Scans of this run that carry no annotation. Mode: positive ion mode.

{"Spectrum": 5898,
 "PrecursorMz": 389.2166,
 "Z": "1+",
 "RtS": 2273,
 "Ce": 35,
 "m_z": [166.855,169.095,177.109,191.121,203.025,208.115,227.059,259.007,265.155,282.003,284.332,290.945,296.368,298.315,301.307,303.255,317.200,325.238,331.133,335.967,340.362,345.224,353.001,357.281,361.415,371.089,372.194],
 "y": [0.04,0.03,0.02,0.10,0.02,0.03,0.09,0.04,0.03,0.02,0.05,0.04,0.02,0.05,0.02,0.02,0.08,0.02,0.03,0.02,0.03,0.15,0.05,0.07,0.09,0.50,1.00]}

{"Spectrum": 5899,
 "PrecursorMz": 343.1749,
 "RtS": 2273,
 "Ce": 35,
 "m_z": [103.024,103.963,120.869,134.921,137.177,145.088,147.194,163.089,165.078,181.080,193.012,203.122,210.997,223.121,246.829,255.009,289.186,296.913,301.323,303.087,307.235,310.838,314.292,315.248,324.393,325.090,328.149,334.264],
 "y": [0.05,0.06,0.07,0.05,0.04,0.07,0.08,1.00,0.14,0.67,0.04,0.08,0.05,0.14,0.11,0.06,0.07,0.07,0.06,0.05,0.14,0.06,0.43,0.09,0.19,0.75,0.04,0.07]}

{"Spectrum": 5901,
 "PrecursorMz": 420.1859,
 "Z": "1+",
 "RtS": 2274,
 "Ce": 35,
 "m_z": [132.893,156.904,161.014,175.035,176.962,205.012,223.029,240.811,252.760,258.098,258.883,270.240,270.936,277.042,287.858,294.170,295.027,300.302,311.779,376.202,392.002,401.989,402.855],
 "y": [0.04,0.03,0.02,0.06,0.03,0.07,0.38,0.34,0.12,0.22,0.32,0.10,0.13,0.03,0.03,0.18,1.00,0.02,0.02,0.02,0.03,0.19,0.21]}

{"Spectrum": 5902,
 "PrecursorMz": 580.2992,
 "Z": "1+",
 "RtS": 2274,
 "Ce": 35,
 "m_z": [191.087,235.033,365.067,526.229,527.006],
 "y": [0.02,0.03,1.00,0.05,0.48]}

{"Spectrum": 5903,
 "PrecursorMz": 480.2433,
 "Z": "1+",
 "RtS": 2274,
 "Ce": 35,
 "m_z": [180.905,182.901,187.042,259.123,273.978,279.268,280.235,283.205,284.233,295.043,295.840,300.128,301.058,316.939,319.078,353.378,360.972,377.232,409.427,415.123,418.209,445.274,445.989,451.340,460.979,463.191,464.197,471.972],
 "y": [0.07,0.06,0.05,0.06,0.07,0.10,0.46,0.06,0.05,0.09,0.29,0.07,0.10,0.11,0.43,0.06,0.11,0.13,0.05,0.17,0.05,0.26,0.16,0.06,0.05,1.00,0.07,0.11]}

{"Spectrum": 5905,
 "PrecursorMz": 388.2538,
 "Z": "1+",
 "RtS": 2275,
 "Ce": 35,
 "m_z": [371.171],
 "y": [1.00]}

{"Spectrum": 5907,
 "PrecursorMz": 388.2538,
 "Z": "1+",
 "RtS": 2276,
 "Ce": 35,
 "m_z": [371.290],
 "y": [1.00]}

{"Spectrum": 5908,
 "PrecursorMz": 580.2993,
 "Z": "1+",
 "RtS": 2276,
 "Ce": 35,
 "m_z": [235.137,236.058,365.252,366.105,492.128,526.289,527.894,545.632],
 "y": [0.02,0.03,0.66,1.00,0.04,0.03,0.98,0.03]}

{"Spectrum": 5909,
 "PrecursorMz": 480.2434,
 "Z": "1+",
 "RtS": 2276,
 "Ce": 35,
 "m_z": [280.285,281.135,283.077,283.857,294.933,296.055,300.945,310.938,314.156,317.189,319.177,334.099,340.946,361.219,366.387,377.197,378.015,409.267,415.340,419.266,427.387,436.177,445.283,446.003,463.052,464.113,471.737,472.832],
 "y": [0.68,0.08,0.09,0.08,0.40,0.15,0.29,0.07,0.17,0.13,0.36,0.07,0.08,0.12,0.15,0.14,0.07,0.07,0.28,0.08,0.11,0.07,0.23,0.20,1.00,0.09,0.12,0.07]}

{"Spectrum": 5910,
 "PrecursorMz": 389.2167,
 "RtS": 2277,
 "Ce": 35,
 "m_z": [227.058,371.290,372.252],
 "y": [0.07,0.31,1.00]}

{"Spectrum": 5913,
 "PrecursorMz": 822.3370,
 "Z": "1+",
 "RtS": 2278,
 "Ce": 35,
 "m_z": [276.150,320.054,375.266,377.726,384.155,418.836,466.211,467.423,591.497,660.360,669.585,708.015,777.741,786.239,804.406,813.395],
 "y": [0.22,0.16,0.97,0.32,0.26,0.25,0.15,0.15,0.21,0.54,0.22,1.00,0.24,0.16,0.70,0.46]}

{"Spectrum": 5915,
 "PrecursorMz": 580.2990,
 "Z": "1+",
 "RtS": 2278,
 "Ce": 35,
 "m_z": [189.203,191.068,234.967,365.043,366.108,526.335,526.993,527.939,544.529,545.596],
 "y": [0.03,0.02,0.03,1.00,0.95,0.06,0.45,0.62,0.03,0.05]}

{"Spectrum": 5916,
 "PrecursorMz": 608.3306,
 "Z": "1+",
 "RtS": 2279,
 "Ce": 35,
 "m_z": [189.106,191.046,234.929,277.053,365.097,491.074,526.883],
 "y": [0.04,0.04,0.08,0.02,1.00,0.03,0.15]}

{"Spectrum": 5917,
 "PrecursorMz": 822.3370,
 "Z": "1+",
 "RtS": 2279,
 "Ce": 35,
 "m_z": [450.297,457.250,467.400,547.964,661.245,691.271,757.123,772.920,779.465,787.125,805.412],
 "y": [0.37,0.68,0.11,0.14,1.00,0.39,0.41,0.64,0.09,0.33,0.72]}

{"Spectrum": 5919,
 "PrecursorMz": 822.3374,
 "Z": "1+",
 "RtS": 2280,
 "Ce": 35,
 "m_z": [480.472,481.552,602.366,606.309,646.609,659.454,660.198,690.229,723.773,778.281,804.360],
 "y": [0.20,0.19,0.33,0.19,0.18,0.15,0.45,0.14,0.14,0.23,1.00]}

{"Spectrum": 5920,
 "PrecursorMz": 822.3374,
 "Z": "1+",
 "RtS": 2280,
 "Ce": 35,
 "m_z": [327.266,335.099,419.405,421.317,467.093,621.395,626.479,647.574,661.365,691.275,727.442,728.574,731.333,775.314,779.335,781.549,787.491,805.647],
 "y": [0.48,0.25,0.20,0.25,0.17,1.00,0.16,0.74,0.48,0.17,0.22,0.37,0.31,0.33,0.21,0.36,0.68,0.13]}

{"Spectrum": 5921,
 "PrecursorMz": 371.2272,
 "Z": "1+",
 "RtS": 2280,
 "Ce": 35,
 "m_z": [131.039,133.053,175.131,176.976,191.142,195.080,209.074,221.023,239.103,265.036,283.210,309.145,327.211,353.087],
 "y": [0.03,1.00,0.04,0.84,0.03,0.04,0.10,0.22,0.04,0.19,0.37,0.04,0.29,0.18]}

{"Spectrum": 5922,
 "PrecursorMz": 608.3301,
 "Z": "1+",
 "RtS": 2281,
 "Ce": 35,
 "m_z": [189.041,191.052,234.962,277.081,365.088,491.016,526.833],
 "y": [0.03,0.04,0.08,0.03,1.00,0.03,0.19]}

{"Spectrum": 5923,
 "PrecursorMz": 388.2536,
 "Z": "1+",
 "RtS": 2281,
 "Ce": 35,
 "m_z": [371.329,372.183],
 "y": [0.11,1.00]}

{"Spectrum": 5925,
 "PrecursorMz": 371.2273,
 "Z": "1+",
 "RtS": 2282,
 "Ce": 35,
 "m_z": [132.951,174.941,177.074,195.043,209.144,221.060,239.021,265.051,283.205,309.257,327.260,353.163],
 "y": [1.00,0.05,0.79,0.04,0.14,0.22,0.05,0.23,0.34,0.07,0.29,0.13]}

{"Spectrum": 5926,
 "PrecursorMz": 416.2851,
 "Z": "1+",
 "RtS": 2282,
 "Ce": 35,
 "m_z": [133.023,177.098,371.246,398.304],
 "y": [0.04,0.05,1.00,0.02]}

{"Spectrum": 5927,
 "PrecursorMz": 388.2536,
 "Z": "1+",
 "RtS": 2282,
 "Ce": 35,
 "m_z": [371.270,372.192],
 "y": [0.09,1.00]}

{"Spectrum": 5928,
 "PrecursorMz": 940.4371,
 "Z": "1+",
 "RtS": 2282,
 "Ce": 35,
 "m_z": [458.191,524.062,602.450,736.551,808.318,811.424,900.484,921.783],
 "y": [0.20,0.31,0.21,0.21,0.77,0.23,1.00,0.23]}

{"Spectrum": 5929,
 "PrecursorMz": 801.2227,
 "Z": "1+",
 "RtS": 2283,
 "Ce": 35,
 "m_z": [271.028],
 "y": [1.00]}

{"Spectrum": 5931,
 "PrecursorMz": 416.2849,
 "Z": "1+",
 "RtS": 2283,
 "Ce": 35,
 "m_z": [177.156,371.307],
 "y": [0.02,1.00]}

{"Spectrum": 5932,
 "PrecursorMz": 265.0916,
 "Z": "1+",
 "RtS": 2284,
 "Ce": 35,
 "m_z": [84.910,117.027,144.974,147.164,154.111,157.136,163.133,175.142,180.161,183.146,199.201,211.140,217.178,218.810,223.144,229.069,235.246,236.976,238.106,247.033],
 "y": [0.03,0.05,0.21,0.06,0.02,0.13,0.14,0.17,0.02,0.02,0.03,0.05,0.09,0.05,0.02,0.66,0.04,0.05,0.03,1.00]}

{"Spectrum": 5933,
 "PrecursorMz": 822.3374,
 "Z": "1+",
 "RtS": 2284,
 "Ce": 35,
 "m_z": [275.302,380.925,422.167,429.062,446.963,560.550,574.214,592.581,623.107,662.309,695.130,752.051,757.634,780.012,806.303,807.553],
 "y": [0.05,0.10,0.67,0.04,0.05,0.07,0.05,0.05,1.00,0.06,0.06,0.04,0.14,0.09,0.07,0.20]}

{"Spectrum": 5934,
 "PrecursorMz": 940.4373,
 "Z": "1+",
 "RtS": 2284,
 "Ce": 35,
 "m_z": [676.125,692.368,764.023,896.696,922.253],
 "y": [0.33,0.29,1.00,0.49,0.35]}

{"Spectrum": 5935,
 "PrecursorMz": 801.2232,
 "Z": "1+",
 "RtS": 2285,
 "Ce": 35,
 "m_z": [271.052],
 "y": [1.00]}

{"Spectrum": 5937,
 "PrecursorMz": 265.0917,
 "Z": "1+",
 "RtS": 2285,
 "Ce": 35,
 "m_z": [96.937,114.978,139.139,144.995,157.057,163.012,171.117,175.048,187.000,201.185,204.927,211.202,217.061,229.072,247.110,248.187],
 "y": [0.02,0.02,0.05,0.08,0.05,0.13,0.04,0.06,0.02,0.03,0.04,0.05,0.03,0.73,1.00,0.04]}

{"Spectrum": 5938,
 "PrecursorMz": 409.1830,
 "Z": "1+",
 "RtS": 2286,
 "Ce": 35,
 "m_z": [120.097,121.061,230.763,247.301,251.024,264.215,279.963,290.981,301.023,302.856,321.058,336.927,351.032,365.128,372.451,380.177,391.171],
 "y": [0.30,0.29,0.15,0.26,0.11,0.18,0.22,0.21,0.14,0.23,0.11,0.23,0.22,0.24,0.47,0.10,1.00]}

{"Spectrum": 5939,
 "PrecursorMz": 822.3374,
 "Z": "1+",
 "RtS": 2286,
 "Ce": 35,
 "m_z": [331.218,422.050,466.196,510.534,544.108,551.457,557.180,623.224,643.618,648.626,666.614,735.583],
 "y": [0.07,0.28,0.08,0.07,0.10,0.06,0.06,1.00,0.06,0.05,0.06,0.08]}

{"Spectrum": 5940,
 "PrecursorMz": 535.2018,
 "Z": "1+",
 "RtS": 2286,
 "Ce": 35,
 "m_z": [162.020,176.230,221.066,226.797,241.020,259.237,287.054,301.220,310.225,327.250,334.190,342.204,342.967,359.127,371.167,372.226,373.309,402.975,411.348,427.282,481.230,482.226,491.257,498.598,500.067,515.096,517.222,518.177],
 "y": [0.11,0.12,0.15,0.12,0.19,0.11,1.00,0.30,0.12,0.16,0.17,0.22,0.13,0.33,0.40,0.16,0.42,0.11,0.25,0.21,0.22,0.41,0.16,0.16,0.24,0.16,1.00,0.18]}

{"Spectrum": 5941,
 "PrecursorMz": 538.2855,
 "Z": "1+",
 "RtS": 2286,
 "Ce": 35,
 "m_z": [209.004,210.078,228.078,295.934,306.235,331.383,333.145,340.902,342.223,372.174,377.281,389.383,403.145,419.177,421.328,422.310,439.264,450.994,456.066,475.415,479.035,485.084,489.192,495.267,503.337,511.302,521.270,530.907],
 "y": [0.47,0.74,0.23,0.13,0.09,0.17,0.18,0.26,0.23,0.10,0.67,0.20,0.43,0.14,0.34,0.20,0.11,0.09,0.17,0.11,0.32,0.12,0.16,0.49,0.37,0.10,1.00,0.11]}

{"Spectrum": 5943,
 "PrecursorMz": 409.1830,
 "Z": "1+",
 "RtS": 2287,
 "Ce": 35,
 "m_z": [136.997,151.040,231.120,233.186,277.025,283.164,325.017,329.301,340.896,347.176,373.359,376.357,390.302,391.262,399.377],
 "y": [0.19,0.18,0.13,0.19,0.64,0.21,0.30,0.25,0.22,0.21,0.17,0.13,0.32,1.00,0.26]}

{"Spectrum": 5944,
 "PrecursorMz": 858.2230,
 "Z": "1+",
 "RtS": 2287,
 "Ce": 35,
 "m_z": [265.974,326.110,329.876,365.875,426.121,455.906,456.990,497.900,557.314,558.044,569.973,588.056,642.517,656.376,725.812,726.694,839.308],
 "y": [0.02,0.12,0.02,0.03,0.49,1.00,0.02,0.03,0.03,0.07,0.02,0.48,0.02,0.03,0.11,0.02,0.03]}

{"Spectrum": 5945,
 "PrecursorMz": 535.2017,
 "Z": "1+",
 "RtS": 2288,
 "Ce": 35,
 "m_z": [177.033,234.220,275.991,278.870,287.065,299.147,329.217,335.254,354.095,355.211,355.907,359.440,368.069,371.241,372.181,373.208,385.892,388.173,401.988,412.500,445.259,481.336,482.212,487.100,491.272,499.275,517.229,519.112],
 "y": [0.13,0.09,0.09,0.21,1.00,0.08,0.16,0.11,0.20,0.55,0.49,0.13,0.12,0.14,0.28,0.11,0.09,0.15,0.12,0.11,0.18,0.09,0.71,0.12,0.26,0.41,0.84,0.10]}

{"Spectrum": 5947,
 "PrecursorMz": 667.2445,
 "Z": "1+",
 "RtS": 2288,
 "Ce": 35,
 "m_z": [210.935,255.139,277.948,279.938,311.099,313.890,328.935,338.048,353.282,359.109,383.925,388.017,429.092,447.290,459.314,489.160,490.373,495.478,505.294,548.173,551.330,569.327,586.837,594.411,611.848,632.322,649.372,657.841],
 "y": [0.13,0.09,0.20,0.15,0.13,0.08,0.18,0.11,0.12,0.10,0.08,0.13,0.07,0.22,0.31,0.31,0.12,0.14,0.08,0.08,0.14,0.08,0.08,0.20,0.10,0.14,1.00,0.10]}

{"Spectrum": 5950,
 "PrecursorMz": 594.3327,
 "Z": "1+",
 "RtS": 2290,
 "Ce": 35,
 "m_z": [341.251,415.139],
 "y": [0.12,1.00]}

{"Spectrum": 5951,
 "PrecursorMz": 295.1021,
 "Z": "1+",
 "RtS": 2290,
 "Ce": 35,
 "m_z": [97.015,103.901,114.956,120.914,133.011,144.996,151.093,154.048,163.033,168.960,175.072,180.097,193.015,198.005,204.995,211.107,215.994,217.188,223.028,233.150,235.083,241.104,249.155,252.948,258.956,260.249,267.111,277.035],
 "y": [0.27,0.08,0.73,0.04,0.35,0.48,0.47,0.06,0.08,0.04,0.11,0.15,0.06,0.31,0.07,0.06,0.15,0.04,0.04,0.21,0.08,0.29,0.09,0.09,0.88,0.04,0.12,1.00]}

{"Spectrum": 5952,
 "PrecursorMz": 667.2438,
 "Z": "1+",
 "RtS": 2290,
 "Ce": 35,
 "m_z": [277.051,329.383,367.375,370.811,378.243,440.864,453.250,454.230,460.438,461.298,462.823,489.228,491.230,492.679,494.276,502.570,505.236,552.321,561.169,577.515,583.495,588.088,589.250,632.348,635.438,640.089,649.345,650.790],
 "y": [0.27,0.62,0.41,0.35,0.82,0.98,0.27,0.26,0.23,0.40,1.00,0.50,0.77,0.45,0.25,0.24,0.48,0.24,0.93,0.43,0.31,0.50,0.49,0.28,0.87,0.33,1.00,0.47]}

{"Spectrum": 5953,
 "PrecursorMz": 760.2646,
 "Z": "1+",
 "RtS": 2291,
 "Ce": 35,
 "m_z": [271.330,281.308,294.257,319.279,323.195,326.235,347.249,356.945,357.885,381.200,387.942,435.832,449.240,465.091,466.399,498.351,518.980,542.086,583.742,585.488,597.713,599.587,614.167,628.092,631.313,723.572,725.526,742.013],
 "y": [0.09,0.15,0.17,0.11,0.19,0.20,0.09,0.21,0.30,0.10,0.20,0.09,0.20,0.12,0.35,0.13,0.13,0.42,0.09,0.16,0.41,0.44,0.14,0.11,0.13,0.07,0.13,1.00]}

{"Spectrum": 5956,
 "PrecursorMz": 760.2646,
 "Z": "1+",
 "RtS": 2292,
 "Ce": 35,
 "m_z": [287.204,297.128,307.191,314.087,340.894,343.412,348.119,358.278,360.157,386.384,430.146,439.026,458.336,555.768,565.139,582.386,586.368,599.192,627.951,641.399,655.481,666.042,724.475,742.214,743.303],
 "y": [0.23,0.08,0.07,0.18,0.16,0.33,0.15,0.08,0.10,0.05,0.05,0.09,0.21,0.26,0.10,0.18,0.09,0.08,0.08,0.12,0.09,0.07,0.17,1.00,0.09]}

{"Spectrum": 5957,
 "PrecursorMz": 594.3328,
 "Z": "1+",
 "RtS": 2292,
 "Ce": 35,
 "m_z": [341.129,415.211],
 "y": [0.12,1.00]}

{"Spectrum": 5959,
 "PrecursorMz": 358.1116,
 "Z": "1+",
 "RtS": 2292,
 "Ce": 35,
 "m_z": [136.888,146.978,200.185,216.036,257.116,270.097,276.125,298.108,312.307,314.289,321.966,328.071,339.689,340.332,342.821],
 "y": [0.03,0.03,0.04,0.03,0.04,0.14,0.12,0.02,0.12,0.03,0.18,0.03,0.24,1.00,0.09]}

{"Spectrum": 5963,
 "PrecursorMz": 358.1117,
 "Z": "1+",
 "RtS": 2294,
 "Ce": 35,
 "m_z": [158.885,182.073,197.050,197.924,235.037,256.228,268.984,275.914,280.232,285.357,294.092,295.096,296.289,298.211,312.355,313.288,323.166,328.076,330.052,340.295,348.805],
 "y": [0.11,0.05,0.07,0.02,0.04,0.04,0.02,0.06,0.09,0.03,0.03,0.05,0.08,0.03,0.04,0.02,0.03,0.06,0.03,1.00,0.04]}

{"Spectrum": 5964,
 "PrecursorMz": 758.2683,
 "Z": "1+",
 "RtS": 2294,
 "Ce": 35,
 "m_z": [281.236,287.189,288.121,368.170,388.393,398.099,410.296,418.206,420.347,463.180,464.054,465.162,513.013,556.952,571.629,578.003,578.613,584.173,584.961,595.898,597.517,608.241,619.395,629.316,638.037,706.744,721.926,740.365],
 "y": [0.15,1.00,0.77,0.06,0.04,0.08,0.06,0.09,0.04,0.03,0.03,0.05,0.09,0.06,0.06,0.06,0.06,0.09,0.08,0.08,0.03,0.04,0.05,0.07,0.06,0.14,0.15,0.18]}

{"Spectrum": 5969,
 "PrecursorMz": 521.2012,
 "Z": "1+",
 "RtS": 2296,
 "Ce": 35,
 "m_z": [161.087,177.169,195.006,239.229,253.207,255.133,310.956,323.167,329.051,341.155,342.209,345.235,358.951,371.272,439.197,440.316,503.192],
 "y": [0.08,0.02,0.04,0.02,0.02,0.02,0.08,0.07,0.05,1.00,0.36,0.02,0.03,0.02,0.10,0.08,0.16]}

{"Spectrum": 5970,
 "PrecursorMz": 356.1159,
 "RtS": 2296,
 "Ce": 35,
 "m_z": [168.838,172.967,193.914,201.057,203.015,216.178,231.251,296.263,309.964,313.185,325.055,327.359,337.151,338.259,341.265,342.165],
 "y": [0.10,0.04,0.08,0.06,0.13,0.19,0.04,0.05,0.30,0.07,0.06,0.13,0.13,1.00,0.06,0.05]}

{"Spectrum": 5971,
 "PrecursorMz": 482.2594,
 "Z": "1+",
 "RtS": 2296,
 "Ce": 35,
 "m_z": [170.847,181.053,188.165,194.820,249.080,275.052,281.342,284.848,302.284,303.008,314.870,320.143,331.946,332.904,411.205,415.747,419.237,423.228,424.397,425.316,436.311,437.954,441.422,446.081,446.906,462.250,464.199,464.991],
 "y": [0.07,0.07,0.08,0.05,0.06,0.09,0.07,0.06,0.10,0.08,0.10,0.26,0.08,0.19,0.07,0.13,0.09,0.13,1.00,0.09,0.15,0.08,0.05,0.12,0.21,0.09,0.51,0.32]}

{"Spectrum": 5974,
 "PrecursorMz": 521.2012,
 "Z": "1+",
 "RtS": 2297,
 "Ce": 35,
 "m_z": [161.008,163.114,195.093,277.239,280.122,291.150,297.182,311.160,322.880,329.126,331.001,341.151,342.202,352.932,353.800,358.768,368.252,371.181,389.254,398.085,439.229,440.163,450.370,461.196,477.340,485.153,503.160,503.948],
 "y": [0.04,0.03,0.05,0.04,0.03,0.03,0.04,0.07,0.05,0.05,0.04,1.00,0.57,0.04,0.04,0.05,0.07,0.03,0.04,0.04,0.09,0.12,0.04,0.05,0.05,0.13,0.29,0.03]}

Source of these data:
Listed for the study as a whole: Petroselinum crispum, blank sample
Instrument: LTQ-FT (Thermo Fisher Scientific)
Run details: cultivar: Paramount; tissue: shoot; treatment: greenhouse grown, 34S labeled; organism: Petroselinum crispum
Title: LC-MS analysis of parsley
